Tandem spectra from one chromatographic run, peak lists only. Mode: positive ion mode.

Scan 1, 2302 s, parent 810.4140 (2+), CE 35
{666.1266, 18%}
{680.0452, 73%}
{681.0258, 17%}
{722.6173, 22%}
{736.3806, 90%}
{737.1760, 100%}
{788.1083, 22%}
{801.7943, 46%}
{1164.4417, 29%}
{1165.5591, 16%}

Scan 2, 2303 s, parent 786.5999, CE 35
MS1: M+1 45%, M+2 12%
{403.4508, 100%}
{502.3417, 74%}
{506.3989, 21%}
{511.8222, 23%}
{522.0715, 20%}
{524.3707, 80%}
{551.1959, 39%}
{589.6174, 31%}
{603.4139, 23%}
{743.4695, 30%}

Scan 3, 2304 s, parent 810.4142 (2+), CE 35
{680.0851, 78%}
{681.0737, 17%}
{722.6013, 18%}
{736.4169, 100%}
{737.0363, 90%}
{787.8253, 16%}
{788.5739, 18%}
{801.8939, 26%}
{1164.4432, 29%}
{1165.5139, 18%}

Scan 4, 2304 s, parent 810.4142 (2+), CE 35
{666.0201, 18%}
{680.0923, 81%}
{681.0484, 15%}
{722.6349, 18%}
{736.3142, 90%}
{737.0375, 100%}
{788.1506, 25%}
{802.0207, 46%}
{1164.4584, 32%}
{1165.4489, 16%}

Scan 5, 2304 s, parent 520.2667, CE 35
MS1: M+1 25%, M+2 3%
{335.2222, 100%}
{502.0389, 12%}

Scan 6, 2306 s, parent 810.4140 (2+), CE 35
{666.1045, 24%}
{679.8345, 57%}
{680.5811, 47%}
{722.6341, 20%}
{736.3597, 100%}
{737.0531, 98%}
{787.8591, 16%}
{801.7694, 20%}
{1164.4629, 35%}
{1165.5256, 21%}

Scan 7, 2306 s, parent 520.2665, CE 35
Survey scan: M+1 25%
{335.2664, 100%}
{336.2737, 3%}
{502.1550, 9%}

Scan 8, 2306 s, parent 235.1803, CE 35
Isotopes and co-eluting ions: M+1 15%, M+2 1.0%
{86.0659, 100%}
{87.0827, 6%}
{166.1080, 6%}

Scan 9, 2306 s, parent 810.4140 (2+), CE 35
{679.8008, 37%}
{680.5499, 49%}
{723.1125, 14%}
{736.4194, 69%}
{737.0971, 100%}
{788.1543, 19%}
{801.8516, 57%}
{802.4897, 34%}
{1164.5419, 25%}
{1165.5510, 21%}

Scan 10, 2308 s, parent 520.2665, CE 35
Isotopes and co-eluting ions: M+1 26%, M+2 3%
{335.2583, 100%}
{336.3864, 4%}
{502.0775, 11%}

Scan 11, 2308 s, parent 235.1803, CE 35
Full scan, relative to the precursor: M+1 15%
{85.9964, 100%}
{87.0456, 6%}
{166.1361, 5%}

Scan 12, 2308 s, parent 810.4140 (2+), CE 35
{666.5345, 12%}
{680.1932, 61%}
{723.0971, 12%}
{736.7160, 100%}
{737.5707, 20%}
{788.5041, 17%}
{801.8934, 38%}
{802.5335, 32%}
{1164.5093, 20%}
{1165.5132, 17%}

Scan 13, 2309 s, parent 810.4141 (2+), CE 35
{680.0710, 52%}
{681.0302, 10%}
{722.6286, 13%}
{736.6058, 100%}
{737.5858, 15%}
{788.5493, 9%}
{801.8647, 13%}
{1164.4783, 19%}
{1165.5254, 11%}
{1221.5369, 9%}

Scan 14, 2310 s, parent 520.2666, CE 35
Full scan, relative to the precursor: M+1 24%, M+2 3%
{335.2791, 100%}
{336.2273, 7%}
{502.0623, 11%}

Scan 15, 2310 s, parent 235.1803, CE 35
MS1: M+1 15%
{86.0453, 100%}
{87.0848, 6%}
{166.1205, 6%}

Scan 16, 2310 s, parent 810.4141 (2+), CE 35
{666.5203, 13%}
{680.1144, 56%}
{680.9320, 11%}
{722.6867, 13%}
{736.6841, 100%}
{737.5125, 17%}
{788.5315, 13%}
{802.0699, 63%}
{1164.4021, 16%}
{1165.4766, 19%}

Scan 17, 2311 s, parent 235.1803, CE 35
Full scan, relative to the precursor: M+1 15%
{86.0486, 100%}
{87.0529, 6%}
{166.0782, 6%}

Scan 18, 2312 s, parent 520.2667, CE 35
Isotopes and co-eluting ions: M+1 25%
{335.2460, 100%}
{336.3184, 3%}
{502.1769, 9%}

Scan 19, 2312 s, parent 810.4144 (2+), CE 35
{679.8543, 27%}
{680.5513, 60%}
{722.7260, 17%}
{736.3231, 50%}
{737.0497, 100%}
{788.5770, 17%}
{801.8511, 37%}
{802.5534, 41%}
{1164.4401, 22%}
{1165.5349, 23%}

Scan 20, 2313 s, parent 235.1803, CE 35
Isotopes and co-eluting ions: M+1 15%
{86.0054, 100%}
{87.0428, 7%}
{166.0900, 5%}

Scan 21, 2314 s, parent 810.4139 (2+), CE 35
{666.6089, 13%}
{680.0735, 72%}
{722.6667, 17%}
{736.3885, 100%}
{737.2053, 96%}
{787.8558, 14%}
{788.6010, 19%}
{802.1074, 42%}
{1164.4655, 28%}
{1165.5217, 20%}

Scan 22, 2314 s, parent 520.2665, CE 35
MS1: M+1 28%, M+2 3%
{335.2567, 100%}
{421.3711, 2%}
{502.1734, 10%}

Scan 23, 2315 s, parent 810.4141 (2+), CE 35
{666.5013, 17%}
{679.8199, 50%}
{680.5305, 54%}
{736.3432, 93%}
{737.0677, 100%}
{788.1083, 30%}
{801.8035, 44%}
{1065.4792, 14%}
{1164.5093, 33%}
{1165.5610, 16%}

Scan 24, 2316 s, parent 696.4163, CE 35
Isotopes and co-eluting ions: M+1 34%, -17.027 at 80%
{263.2617, 18%}
{337.3845, 27%}
{354.4096, 16%}
{355.2406, 30%}
{499.2200, 60%}
{637.6311, 25%}
{661.1307, 88%}
{677.9468, 64%}
{678.6995, 100%}
{679.7298, 14%}

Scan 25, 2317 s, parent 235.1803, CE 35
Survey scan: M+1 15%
{86.0568, 100%}
{87.1014, 6%}
{166.1240, 5%}

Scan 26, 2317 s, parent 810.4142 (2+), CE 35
{666.0906, 12%}
{679.8687, 31%}
{680.5522, 27%}
{722.5715, 12%}
{736.5556, 100%}
{737.5535, 24%}
{788.0428, 17%}
{801.8259, 27%}
{1164.4280, 19%}
{1165.4719, 12%}

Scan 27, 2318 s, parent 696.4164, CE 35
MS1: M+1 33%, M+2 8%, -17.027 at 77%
{337.1252, 31%}
{354.9520, 53%}
{499.1008, 100%}
{516.7822, 23%}
{554.7753, 19%}
{660.1772, 24%}
{661.0877, 92%}
{668.6651, 18%}
{678.1874, 96%}
{679.1111, 65%}

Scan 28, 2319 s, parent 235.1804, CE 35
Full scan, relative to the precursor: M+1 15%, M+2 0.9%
{86.0208, 100%}
{87.0383, 7%}
{166.1421, 6%}

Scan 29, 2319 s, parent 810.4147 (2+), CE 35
{666.1077, 23%}
{680.0867, 81%}
{681.1198, 16%}
{722.6186, 19%}
{736.3364, 100%}
{737.0767, 97%}
{788.1157, 23%}
{801.7963, 41%}
{1164.4335, 30%}
{1165.5289, 21%}

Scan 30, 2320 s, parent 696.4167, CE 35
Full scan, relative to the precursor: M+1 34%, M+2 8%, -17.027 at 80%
{337.3488, 22%}
{355.1103, 78%}
{499.4210, 52%}
{503.1743, 13%}
{517.0438, 16%}
{660.7188, 19%}
{661.3495, 59%}
{678.2736, 100%}
{679.0396, 20%}
{681.9523, 17%}

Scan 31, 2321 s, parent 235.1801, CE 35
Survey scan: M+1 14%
{86.0808, 100%}
{87.1680, 6%}
{166.0683, 4%}

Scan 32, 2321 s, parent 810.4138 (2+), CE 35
{666.0991, 13%}
{679.7946, 26%}
{680.4792, 29%}
{722.6083, 12%}
{736.5400, 100%}
{737.5460, 21%}
{788.1402, 17%}
{802.0648, 25%}
{1164.4617, 17%}
{1165.4276, 12%}

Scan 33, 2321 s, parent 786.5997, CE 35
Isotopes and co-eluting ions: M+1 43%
{403.2905, 51%}
{502.2010, 51%}
{506.4855, 92%}
{515.4712, 39%}
{523.6063, 38%}
{524.5121, 100%}
{602.9844, 47%}
{611.3532, 44%}
{761.2333, 41%}
{768.6703, 45%}

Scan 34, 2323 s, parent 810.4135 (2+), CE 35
{666.6263, 8%}
{680.0944, 50%}
{722.6215, 12%}
{736.5810, 100%}
{737.5938, 17%}
{787.8461, 9%}
{788.5615, 9%}
{802.0309, 10%}
{1164.4233, 19%}
{1165.5000, 12%}

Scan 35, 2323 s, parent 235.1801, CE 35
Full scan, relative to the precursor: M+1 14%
{86.0459, 100%}
{87.1196, 6%}
{166.0696, 6%}

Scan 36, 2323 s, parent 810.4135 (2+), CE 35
{666.1336, 21%}
{680.1112, 84%}
{681.2046, 18%}
{736.3675, 88%}
{737.1339, 100%}
{788.6329, 21%}
{801.8226, 41%}
{1164.4592, 27%}
{1165.5099, 21%}
{1221.5925, 14%}

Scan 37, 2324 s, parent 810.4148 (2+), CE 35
{665.8643, 9%}
{679.8530, 27%}
{680.5435, 28%}
{722.6276, 14%}
{736.5972, 100%}
{737.5946, 14%}
{788.1391, 14%}
{801.7875, 11%}
{1164.4069, 19%}
{1165.5308, 12%}

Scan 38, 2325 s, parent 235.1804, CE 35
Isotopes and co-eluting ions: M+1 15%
{86.0772, 100%}
{87.0589, 6%}
{166.1098, 6%}

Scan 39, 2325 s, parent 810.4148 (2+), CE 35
{680.1262, 47%}
{681.1618, 10%}
{722.6699, 11%}
{736.6008, 100%}
{737.5891, 18%}
{787.8400, 8%}
{788.5447, 11%}
{802.0693, 21%}
{1164.4254, 18%}
{1165.4893, 10%}

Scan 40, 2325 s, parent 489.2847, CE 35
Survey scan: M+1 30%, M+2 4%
{147.0483, 26%}
{215.1780, 23%}
{221.1464, 20%}
{233.1750, 18%}
{251.1965, 20%}
{269.1913, 4%}
{289.2916, 17%}
{307.2899, 11%}
{325.2325, 100%}
{471.2530, 71%}

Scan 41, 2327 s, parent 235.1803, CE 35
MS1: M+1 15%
{86.0377, 100%}
{87.1421, 6%}
{166.0405, 6%}

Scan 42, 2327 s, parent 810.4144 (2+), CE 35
{666.5834, 13%}
{679.8382, 51%}
{680.6454, 48%}
{723.2001, 14%}
{736.3657, 100%}
{737.0716, 100%}
{788.0817, 26%}
{801.9727, 49%}
{1164.4836, 35%}
{1165.4279, 19%}

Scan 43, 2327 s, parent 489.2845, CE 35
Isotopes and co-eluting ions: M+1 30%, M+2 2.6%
{147.0530, 27%}
{215.1759, 20%}
{221.0894, 22%}
{233.1839, 18%}
{251.1944, 24%}
{269.2263, 5%}
{289.2612, 15%}
{307.3133, 11%}
{325.2451, 100%}
{471.3049, 74%}

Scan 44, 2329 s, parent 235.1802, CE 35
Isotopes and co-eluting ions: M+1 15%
{86.0470, 100%}
{166.0286, 5%}

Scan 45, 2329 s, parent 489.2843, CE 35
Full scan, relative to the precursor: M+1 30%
{147.0434, 25%}
{215.1953, 22%}
{221.0509, 22%}
{233.1626, 19%}
{251.1558, 22%}
{289.2110, 18%}
{307.1690, 12%}
{325.2269, 100%}
{471.3017, 70%}
{472.3763, 14%}

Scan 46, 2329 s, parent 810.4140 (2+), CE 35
{680.1281, 70%}
{681.0039, 15%}
{722.6983, 17%}
{736.3373, 47%}
{737.0541, 100%}
{788.2206, 18%}
{801.8161, 38%}
{802.4682, 43%}
{1164.5024, 20%}
{1165.4614, 19%}

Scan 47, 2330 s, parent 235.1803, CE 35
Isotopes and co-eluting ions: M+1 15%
{86.0733, 100%}
{87.0580, 7%}
{166.1070, 6%}

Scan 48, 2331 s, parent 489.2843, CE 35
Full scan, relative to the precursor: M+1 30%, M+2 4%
{147.0405, 24%}
{215.1642, 22%}
{221.1446, 23%}
{233.1671, 18%}
{251.1498, 20%}
{289.2091, 19%}
{307.1986, 15%}
{325.1804, 100%}
{471.2808, 71%}
{472.3173, 6%}

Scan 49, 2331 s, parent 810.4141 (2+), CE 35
{666.5387, 11%}
{679.8207, 28%}
{680.5013, 35%}
{736.6766, 100%}
{737.5322, 17%}
{788.5436, 14%}
{801.8465, 39%}
{802.5867, 25%}
{1164.4861, 17%}
{1165.4401, 16%}

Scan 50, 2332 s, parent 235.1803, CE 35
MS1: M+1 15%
{86.0406, 100%}
{87.0914, 6%}
{166.1231, 5%}

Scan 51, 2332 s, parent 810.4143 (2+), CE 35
{680.0949, 78%}
{680.9833, 15%}
{736.3724, 100%}
{737.0490, 83%}
{788.0977, 32%}
{801.7730, 44%}
{802.4394, 17%}
{1065.4098, 16%}
{1164.3495, 28%}
{1165.4395, 18%}

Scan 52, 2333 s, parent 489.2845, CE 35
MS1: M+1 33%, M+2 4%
{147.1388, 26%}
{215.2559, 24%}
{221.0890, 21%}
{233.2560, 19%}
{251.2067, 22%}
{269.2256, 5%}
{289.2178, 19%}
{307.2944, 11%}
{325.1792, 100%}
{471.3159, 77%}

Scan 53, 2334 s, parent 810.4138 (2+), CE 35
{680.0532, 82%}
{681.0740, 18%}
{722.5646, 17%}
{736.2961, 95%}
{737.0364, 100%}
{787.8119, 17%}
{788.5889, 17%}
{801.8758, 25%}
{1164.5052, 38%}
{1165.4218, 21%}

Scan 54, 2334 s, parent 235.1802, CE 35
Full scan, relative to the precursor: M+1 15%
{86.0574, 100%}
{87.0775, 6%}
{166.0225, 5%}

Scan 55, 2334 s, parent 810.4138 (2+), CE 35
{666.0750, 19%}
{680.0779, 76%}
{681.0208, 17%}
{722.5879, 16%}
{736.3736, 100%}
{737.0385, 83%}
{788.0967, 24%}
{802.0551, 43%}
{1164.4867, 27%}
{1165.5146, 19%}

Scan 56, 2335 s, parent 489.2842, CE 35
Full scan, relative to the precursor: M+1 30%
{146.9915, 28%}
{221.0560, 22%}
{233.2110, 18%}
{251.2396, 24%}
{269.1831, 4%}
{289.2266, 17%}
{307.2900, 12%}
{325.2120, 100%}
{453.1825, 4%}
{471.2406, 74%}

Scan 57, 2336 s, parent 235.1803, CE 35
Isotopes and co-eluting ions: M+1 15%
{86.0623, 100%}
{87.0943, 6%}
{166.1166, 6%}

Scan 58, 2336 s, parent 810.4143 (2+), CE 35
{666.1579, 13%}
{680.0927, 53%}
{681.1209, 11%}
{722.6586, 13%}
{736.5931, 100%}
{737.5899, 19%}
{788.3641, 21%}
{801.9821, 30%}
{1164.4733, 18%}
{1165.4658, 9%}

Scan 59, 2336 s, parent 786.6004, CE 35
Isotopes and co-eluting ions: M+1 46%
{403.7162, 62%}
{502.2515, 71%}
{504.5369, 23%}
{506.4431, 100%}
{524.5411, 34%}
{584.2168, 22%}
{614.6629, 23%}
{618.4660, 48%}
{743.5690, 27%}
{768.5751, 42%}

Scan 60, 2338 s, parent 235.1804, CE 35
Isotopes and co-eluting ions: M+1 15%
{86.0118, 100%}
{87.0635, 6%}
{166.0881, 5%}

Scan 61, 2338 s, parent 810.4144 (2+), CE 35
{666.1533, 14%}
{680.1105, 48%}
{681.1658, 11%}
{723.1326, 9%}
{736.5851, 100%}
{737.4266, 19%}
{788.1505, 17%}
{801.8795, 32%}
{1164.5175, 20%}
{1165.4824, 12%}

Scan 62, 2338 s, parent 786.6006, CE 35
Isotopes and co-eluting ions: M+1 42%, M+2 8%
{347.2511, 18%}
{394.6663, 19%}
{403.7281, 16%}
{502.2537, 100%}
{506.3250, 65%}
{524.3395, 78%}
{603.4366, 23%}
{764.7988, 17%}
{768.5197, 34%}
{776.9603, 17%}

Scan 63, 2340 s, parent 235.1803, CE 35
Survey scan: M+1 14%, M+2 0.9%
{86.0515, 100%}
{87.0505, 6%}
{166.0581, 5%}

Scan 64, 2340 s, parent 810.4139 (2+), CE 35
{679.8484, 39%}
{680.4951, 48%}
{722.5591, 20%}
{736.3488, 99%}
{737.0859, 100%}
{788.0644, 29%}
{801.7993, 44%}
{802.5284, 16%}
{1164.4507, 31%}
{1165.4944, 20%}

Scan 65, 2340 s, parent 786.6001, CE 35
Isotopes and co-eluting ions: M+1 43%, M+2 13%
{303.1168, 31%}
{304.0268, 16%}
{403.0330, 19%}
{502.5070, 22%}
{506.4153, 55%}
{520.5297, 18%}
{524.2124, 100%}
{547.9551, 60%}
{712.9031, 19%}
{750.4479, 38%}

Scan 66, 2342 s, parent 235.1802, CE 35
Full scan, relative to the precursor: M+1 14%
{86.0745, 100%}
{87.0634, 5%}
{166.0896, 6%}

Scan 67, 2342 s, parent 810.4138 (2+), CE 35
{666.0523, 10%}
{679.8157, 30%}
{680.5142, 29%}
{722.6624, 15%}
{736.5903, 100%}
{737.5471, 25%}
{788.0533, 17%}
{801.8055, 23%}
{1164.4962, 19%}
{1165.5017, 12%}

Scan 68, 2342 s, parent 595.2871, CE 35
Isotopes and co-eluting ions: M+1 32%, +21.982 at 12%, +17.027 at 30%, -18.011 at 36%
{261.2735, 3%}
{317.3103, 7%}
{335.2399, 100%}
{559.1251, 7%}
{576.9531, 18%}

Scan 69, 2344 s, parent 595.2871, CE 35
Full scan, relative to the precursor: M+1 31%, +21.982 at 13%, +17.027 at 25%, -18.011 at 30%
{243.2049, 3%}
{261.2472, 2%}
{317.2700, 5%}
{335.2679, 100%}
{559.2852, 7%}
{577.0110, 23%}

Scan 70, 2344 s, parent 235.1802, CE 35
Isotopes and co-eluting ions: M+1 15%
{86.0734, 100%}
{87.0757, 6%}
{166.0769, 4%}

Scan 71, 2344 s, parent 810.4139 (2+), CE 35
{666.1625, 23%}
{679.8216, 40%}
{680.5708, 50%}
{736.3247, 61%}
{737.0142, 100%}
{788.1778, 22%}
{801.8181, 56%}
{802.5031, 39%}
{1164.4501, 28%}
{1165.5012, 23%}

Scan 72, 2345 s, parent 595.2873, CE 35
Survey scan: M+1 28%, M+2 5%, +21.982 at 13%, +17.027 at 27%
{243.3078, 3%}
{261.2343, 3%}
{317.3420, 4%}
{335.2811, 100%}
{559.0662, 6%}
{576.4118, 3%}
{577.0790, 16%}

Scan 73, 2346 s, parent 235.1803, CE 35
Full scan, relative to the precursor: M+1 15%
{86.0711, 100%}
{87.1530, 6%}
{166.1598, 5%}

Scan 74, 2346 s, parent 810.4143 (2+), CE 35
{666.1873, 17%}
{680.1950, 52%}
{681.0164, 16%}
{722.8329, 14%}
{736.2965, 24%}
{737.0151, 100%}
{788.5104, 17%}
{802.2686, 50%}
{1164.4641, 15%}
{1165.4603, 24%}

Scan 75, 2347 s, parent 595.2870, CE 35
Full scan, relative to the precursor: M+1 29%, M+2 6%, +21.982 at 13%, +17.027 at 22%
{243.2648, 3%}
{317.3510, 4%}
{335.2651, 100%}
{559.0899, 6%}
{576.5133, 4%}
{577.2175, 16%}

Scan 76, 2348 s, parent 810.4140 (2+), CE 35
{666.1668, 22%}
{679.7897, 52%}
{680.4962, 46%}
{723.0062, 16%}
{736.2954, 95%}
{737.1456, 100%}
{788.5366, 18%}
{801.8021, 27%}
{1164.4692, 31%}
{1165.5085, 22%}

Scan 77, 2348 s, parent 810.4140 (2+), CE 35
{666.5356, 14%}
{680.2731, 56%}
{681.0254, 10%}
{722.7687, 13%}
{736.7673, 100%}
{737.5206, 23%}
{788.2748, 12%}
{802.1998, 55%}
{1164.4342, 13%}
{1165.5052, 21%}

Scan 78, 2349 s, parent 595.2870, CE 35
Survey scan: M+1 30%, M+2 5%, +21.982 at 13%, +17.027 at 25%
{243.2807, 4%}
{261.1954, 3%}
{317.2888, 4%}
{335.2094, 100%}
{559.1856, 7%}
{576.4850, 3%}
{577.1486, 18%}

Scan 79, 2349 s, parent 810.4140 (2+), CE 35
{666.5943, 12%}
{679.8143, 44%}
{680.5086, 50%}
{736.3349, 100%}
{737.1197, 89%}
{788.0443, 25%}
{801.7260, 20%}
{1164.4595, 28%}
{1165.4862, 17%}
{1221.5568, 13%}

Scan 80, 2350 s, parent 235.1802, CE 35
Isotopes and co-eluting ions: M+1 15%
{86.0483, 100%}
{87.0664, 6%}
{166.0147, 5%}

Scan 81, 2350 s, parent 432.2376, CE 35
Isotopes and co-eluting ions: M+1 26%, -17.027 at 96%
{397.2119, 4%}
{414.3825, 17%}
{415.0311, 100%}
{418.1425, 2%}

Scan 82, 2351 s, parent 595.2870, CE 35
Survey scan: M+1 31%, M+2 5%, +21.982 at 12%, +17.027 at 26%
{243.3085, 4%}
{261.2488, 2%}
{317.2936, 4%}
{335.2408, 100%}
{559.3093, 6%}
{576.4592, 3%}
{577.0784, 17%}

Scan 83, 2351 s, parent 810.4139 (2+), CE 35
{666.5530, 9%}
{679.8436, 27%}
{680.5003, 31%}
{722.6255, 15%}
{736.5773, 100%}
{737.5371, 25%}
{787.8071, 10%}
{802.0168, 14%}
{1164.4255, 20%}
{1165.4830, 13%}

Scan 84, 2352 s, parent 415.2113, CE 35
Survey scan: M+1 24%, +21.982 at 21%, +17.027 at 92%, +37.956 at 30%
{119.0561, 100%}
{127.1184, 7%}
{133.1202, 17%}
{151.1390, 4%}
{246.9558, 6%}
{276.9507, 12%}
{279.1870, 5%}
{295.0830, 28%}
{396.1788, 3%}
{397.1685, 5%}

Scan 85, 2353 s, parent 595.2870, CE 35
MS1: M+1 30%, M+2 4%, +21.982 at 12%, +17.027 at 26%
{243.2376, 4%}
{261.2391, 3%}
{317.2482, 5%}
{335.2761, 100%}
{559.2593, 6%}
{576.5765, 4%}
{577.1976, 18%}

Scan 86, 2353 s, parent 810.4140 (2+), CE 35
{665.9300, 16%}
{680.0988, 98%}
{681.0529, 15%}
{723.1752, 15%}
{736.3018, 91%}
{737.0189, 100%}
{788.5415, 18%}
{801.8621, 25%}
{1164.5117, 35%}
{1165.4824, 20%}

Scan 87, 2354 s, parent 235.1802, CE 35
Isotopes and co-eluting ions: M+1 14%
{86.0497, 100%}
{87.0457, 6%}
{166.0435, 5%}

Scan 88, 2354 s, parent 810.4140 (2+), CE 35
{666.1575, 16%}
{679.7994, 26%}
{680.6033, 52%}
{722.7663, 17%}
{736.3143, 44%}
{737.0488, 100%}
{801.8281, 40%}
{802.5406, 34%}
{1164.4772, 21%}
{1165.4994, 16%}

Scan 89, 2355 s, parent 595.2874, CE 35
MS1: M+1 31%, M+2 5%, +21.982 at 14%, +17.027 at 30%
{243.2723, 4%}
{261.1381, 3%}
{317.3622, 4%}
{335.2662, 100%}
{559.1064, 6%}
{577.0071, 22%}

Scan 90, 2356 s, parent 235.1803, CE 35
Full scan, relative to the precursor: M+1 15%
{86.0534, 100%}
{87.0899, 47%}
{151.1323, 6%}
{166.0867, 49%}

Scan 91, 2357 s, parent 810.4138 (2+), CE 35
{666.1427, 15%}
{680.0623, 49%}
{681.0418, 11%}
{722.4547, 9%}
{736.6068, 100%}
{737.5576, 15%}
{788.5096, 11%}
{801.8408, 15%}
{1164.4995, 19%}
{1165.5258, 12%}

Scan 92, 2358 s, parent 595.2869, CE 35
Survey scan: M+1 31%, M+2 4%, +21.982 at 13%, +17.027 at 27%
{258.0732, 2%}
{261.2585, 4%}
{317.3550, 6%}
{335.2469, 100%}
{559.2148, 6%}
{577.1008, 20%}

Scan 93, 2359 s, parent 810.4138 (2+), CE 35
{666.0873, 22%}
{679.7990, 39%}
{680.5972, 48%}
{723.2059, 16%}
{736.4078, 100%}
{737.0347, 77%}
{788.1071, 24%}
{801.7543, 19%}
{1164.4297, 30%}
{1165.5184, 17%}

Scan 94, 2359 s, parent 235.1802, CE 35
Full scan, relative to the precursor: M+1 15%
{86.0894, 100%}
{87.0638, 46%}
{151.0932, 7%}
{166.0972, 55%}

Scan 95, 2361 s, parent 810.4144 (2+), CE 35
{666.1336, 28%}
{680.0569, 87%}
{681.0578, 20%}
{722.5231, 21%}
{736.3558, 100%}
{737.1353, 95%}
{788.5453, 18%}
{802.0107, 20%}
{1164.5232, 34%}
{1165.5139, 18%}

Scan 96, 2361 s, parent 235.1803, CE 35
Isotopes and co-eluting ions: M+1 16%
{86.0378, 100%}
{87.0388, 57%}
{151.0613, 8%}
{166.2088, 53%}

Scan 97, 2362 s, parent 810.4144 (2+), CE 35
{665.8495, 15%}
{680.0427, 82%}
{681.0452, 19%}
{722.5981, 23%}
{736.3905, 100%}
{737.0551, 88%}
{787.8182, 16%}
{802.0775, 19%}
{1164.4851, 32%}
{1165.5128, 22%}

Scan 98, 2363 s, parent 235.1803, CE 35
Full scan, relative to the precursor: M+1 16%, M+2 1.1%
{86.0497, 100%}
{87.0952, 48%}
{151.0994, 6%}
{166.0873, 46%}

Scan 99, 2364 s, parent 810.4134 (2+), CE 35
{666.1145, 20%}
{680.0156, 81%}
{681.0565, 20%}
{722.6231, 22%}
{736.3411, 93%}
{737.1552, 100%}
{788.0927, 28%}
{801.7913, 23%}
{1164.5388, 32%}
{1165.6191, 21%}

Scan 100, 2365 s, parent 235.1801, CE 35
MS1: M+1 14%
{86.0528, 100%}
{87.0842, 6%}
{166.0981, 5%}

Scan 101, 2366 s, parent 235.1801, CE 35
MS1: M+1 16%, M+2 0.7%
{86.0366, 100%}
{87.0924, 6%}
{166.0627, 5%}

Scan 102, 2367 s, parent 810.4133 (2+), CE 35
{666.1636, 15%}
{679.8726, 23%}
{680.5488, 37%}
{723.1564, 10%}
{736.8524, 100%}
{788.2925, 13%}
{801.8136, 30%}
{802.6288, 22%}
{1164.5179, 17%}
{1165.5408, 14%}

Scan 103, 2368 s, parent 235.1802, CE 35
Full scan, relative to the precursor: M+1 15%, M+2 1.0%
{86.0286, 100%}
{87.0789, 6%}
{166.0264, 5%}

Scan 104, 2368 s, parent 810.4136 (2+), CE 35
{666.1088, 11%}
{679.8585, 25%}
{680.5574, 26%}
{736.5781, 100%}
{737.5704, 24%}
{788.5414, 11%}
{801.8192, 25%}
{1164.4343, 16%}
{1165.4972, 11%}
{1221.5536, 8%}

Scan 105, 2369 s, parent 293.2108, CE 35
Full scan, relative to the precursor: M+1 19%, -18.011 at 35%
{171.1421, 7%}
{257.1927, 3%}
{275.1754, 100%}

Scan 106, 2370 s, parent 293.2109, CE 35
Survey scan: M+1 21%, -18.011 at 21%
{171.0709, 4%}
{257.3149, 2%}
{275.1454, 100%}
{276.2120, 4%}

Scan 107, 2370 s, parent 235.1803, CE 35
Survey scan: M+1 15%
{86.0508, 100%}
{87.0546, 6%}
{166.1265, 5%}

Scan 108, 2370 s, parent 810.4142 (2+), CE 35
{666.5099, 12%}
{680.1730, 53%}
{680.9968, 16%}
{722.7185, 11%}
{736.7411, 100%}
{737.5295, 23%}
{788.2797, 13%}
{802.1257, 56%}
{1164.5295, 18%}
{1165.4487, 22%}

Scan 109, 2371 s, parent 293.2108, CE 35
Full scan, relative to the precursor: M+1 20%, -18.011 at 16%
{171.1126, 3%}
{275.1517, 100%}
{276.3150, 4%}

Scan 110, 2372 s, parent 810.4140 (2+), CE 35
{666.0401, 27%}
{679.8458, 60%}
{680.4483, 33%}
{722.6177, 25%}
{736.3892, 100%}
{737.0652, 92%}
{788.0698, 27%}
{801.7538, 22%}
{1164.4077, 35%}
{1165.4480, 22%}

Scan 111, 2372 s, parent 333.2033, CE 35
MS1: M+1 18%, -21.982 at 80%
{148.9919, 4%}
{207.1479, 14%}
{223.0256, 5%}
{234.9059, 4%}
{263.1149, 100%}
{264.2497, 15%}
{295.2201, 4%}
{313.3099, 11%}
{315.1758, 13%}
{316.3040, 10%}

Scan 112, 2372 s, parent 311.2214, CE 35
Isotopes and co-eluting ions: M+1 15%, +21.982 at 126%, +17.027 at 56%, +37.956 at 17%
{247.2177, 6%}
{268.0248, 2%}
{269.0263, 3%}
{273.2545, 3%}
{275.2835, 9%}
{283.0669, 13%}
{293.1424, 100%}

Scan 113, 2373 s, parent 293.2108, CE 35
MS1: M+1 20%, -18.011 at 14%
{171.0768, 3%}
{275.1180, 100%}
{276.2111, 6%}

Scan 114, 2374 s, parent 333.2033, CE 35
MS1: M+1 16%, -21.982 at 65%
{149.0697, 5%}
{207.0857, 10%}
{223.1241, 6%}
{257.1817, 5%}
{263.1748, 100%}
{264.2639, 24%}
{287.2070, 5%}
{313.2889, 9%}
{315.1872, 19%}
{316.2263, 10%}

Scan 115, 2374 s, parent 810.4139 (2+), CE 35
{666.2285, 13%}
{679.8577, 31%}
{680.5826, 29%}
{722.4515, 9%}
{736.5675, 100%}
{737.5709, 18%}
{788.1310, 16%}
{801.8504, 15%}
{1164.4822, 18%}
{1165.5520, 12%}

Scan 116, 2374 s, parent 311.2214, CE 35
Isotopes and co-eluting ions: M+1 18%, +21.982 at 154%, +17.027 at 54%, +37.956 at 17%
{235.1757, 2%}
{244.9541, 3%}
{247.1376, 4%}
{268.2368, 3%}
{269.0458, 3%}
{275.2714, 7%}
{283.0033, 10%}
{293.1136, 100%}

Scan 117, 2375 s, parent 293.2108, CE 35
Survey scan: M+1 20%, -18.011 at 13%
{171.0675, 2%}
{257.1942, 2%}
{275.1255, 100%}
{276.2525, 2%}

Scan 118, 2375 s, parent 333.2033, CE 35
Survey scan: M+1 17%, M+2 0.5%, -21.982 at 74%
{207.1526, 15%}
{207.9875, 8%}
{263.1945, 100%}
{264.1889, 23%}
{290.9147, 6%}
{297.2201, 6%}
{313.3912, 14%}
{314.3727, 8%}
{315.2563, 15%}
{316.2627, 17%}

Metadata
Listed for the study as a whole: Jatropha curcas, blank sample
Mass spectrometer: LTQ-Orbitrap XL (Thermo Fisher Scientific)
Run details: organism: Jatropha curcas; dev stage: stage 1 (female flower-buds); isolate: KDRI2022_SE15_JC0001
Title: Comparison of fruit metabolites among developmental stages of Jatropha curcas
